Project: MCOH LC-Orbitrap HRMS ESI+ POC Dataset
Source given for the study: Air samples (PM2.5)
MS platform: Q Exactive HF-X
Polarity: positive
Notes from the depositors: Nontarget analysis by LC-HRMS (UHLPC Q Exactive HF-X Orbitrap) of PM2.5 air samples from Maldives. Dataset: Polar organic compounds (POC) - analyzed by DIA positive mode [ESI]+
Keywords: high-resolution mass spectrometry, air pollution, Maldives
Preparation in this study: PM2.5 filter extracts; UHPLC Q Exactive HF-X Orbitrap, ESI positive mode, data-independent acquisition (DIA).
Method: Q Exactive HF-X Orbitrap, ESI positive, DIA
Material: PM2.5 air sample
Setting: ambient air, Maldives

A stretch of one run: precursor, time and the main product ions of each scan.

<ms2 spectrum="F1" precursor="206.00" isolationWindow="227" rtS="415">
<mass_to_charge>100.116 55.055 59.061 83.093 101.118 53.039 110.060 80.054 109.052 95.054</mass_to_charge>
<y>100.0 15.0 11.2 7.7 6.8 5.4 4.8 4.6 4.4 3.9</y>
</ms2>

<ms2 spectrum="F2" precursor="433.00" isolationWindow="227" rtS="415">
<mass_to_charge>227.175 100.116 55.055 89.066 59.061 133.086 249.157 138.055 210.149 395.215</mass_to_charge>
<y>100.0 91.4 90.7 62.8 59.2 59.1 54.0 52.3 32.7 27.4</y>
</ms2>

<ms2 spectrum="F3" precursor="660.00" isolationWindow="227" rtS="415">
<mass_to_charge>599.401 182.154 621.383 100.116 600.405 111.044 622.387 55.055 83.093 100.079</mass_to_charge>
<y>100.0 73.1 58.6 52.9 33.2 21.2 20.4 17.8 15.3 14.3</y>
</ms2>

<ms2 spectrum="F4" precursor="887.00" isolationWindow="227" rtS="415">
<mass_to_charge>112.896 164.921 114.893 180.895 91.063 96.925 85.035 115.039 299.062 227.176</mass_to_charge>
<y>100.0 93.2 54.7 45.4 42.7 40.8 37.7 32.4 31.2 30.8</y>
</ms2>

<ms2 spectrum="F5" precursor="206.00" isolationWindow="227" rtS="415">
<mass_to_charge>100.116 55.055 59.061 83.093 109.052 101.118 110.060 53.039 80.054 138.055</mass_to_charge>
<y>100.0 17.3 11.1 7.9 6.3 6.2 5.3 5.0 4.7 4.6</y>
</ms2>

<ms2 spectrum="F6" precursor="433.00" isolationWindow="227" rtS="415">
<mass_to_charge>89.066 133.086 227.176 100.116 55.055 59.061 249.157 138.055 177.112 210.149</mass_to_charge>
<y>100.0 95.7 93.1 79.5 77.5 55.4 53.6 53.5 35.0 32.6</y>
</ms2>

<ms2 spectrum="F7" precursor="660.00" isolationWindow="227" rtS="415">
<mass_to_charge>599.401 182.154 621.383 100.116 600.405 622.387 111.044 83.093 55.055 100.079</mass_to_charge>
<y>100.0 66.8 60.3 46.4 34.8 20.5 19.2 13.9 13.9 13.2</y>
</ms2>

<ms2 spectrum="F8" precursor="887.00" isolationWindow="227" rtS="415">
<mass_to_charge>112.896 164.921 180.895 114.893 210.149 96.925 91.063 249.158 111.044 138.055</mass_to_charge>
<y>100.0 88.3 39.8 37.3 35.3 34.5 32.7 30.8 30.1 29.3</y>
</ms2>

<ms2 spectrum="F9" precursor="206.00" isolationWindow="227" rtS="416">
<mass_to_charge>100.116 55.055 59.061 109.052 83.093 110.060 138.055 101.118 53.039 80.054</mass_to_charge>
<y>100.0 16.5 12.7 7.7 7.2 6.9 5.9 5.9 4.9 3.8</y>
</ms2>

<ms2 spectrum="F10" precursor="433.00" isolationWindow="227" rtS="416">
<mass_to_charge>89.066 133.086 227.176 55.055 100.116 138.055 59.061 249.157 177.112 210.149</mass_to_charge>
<y>100.0 93.8 71.4 60.2 58.7 48.1 42.8 40.7 32.6 26.4</y>
</ms2>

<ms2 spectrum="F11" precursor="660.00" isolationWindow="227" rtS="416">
<mass_to_charge>599.401 621.383 182.154 100.116 600.405 622.387 111.044 55.055 100.079 83.093</mass_to_charge>
<y>100.0 62.3 60.4 44.2 35.2 20.5 16.8 13.0 12.0 11.9</y>
</ms2>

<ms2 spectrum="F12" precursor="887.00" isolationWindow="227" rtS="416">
<mass_to_charge>164.921 112.896 114.893 91.063 180.895 237.079 210.149 96.925 249.158 599.399</mass_to_charge>
<y>100.0 99.3 47.3 40.9 37.7 35.8 34.3 31.7 31.1 30.2</y>
</ms2>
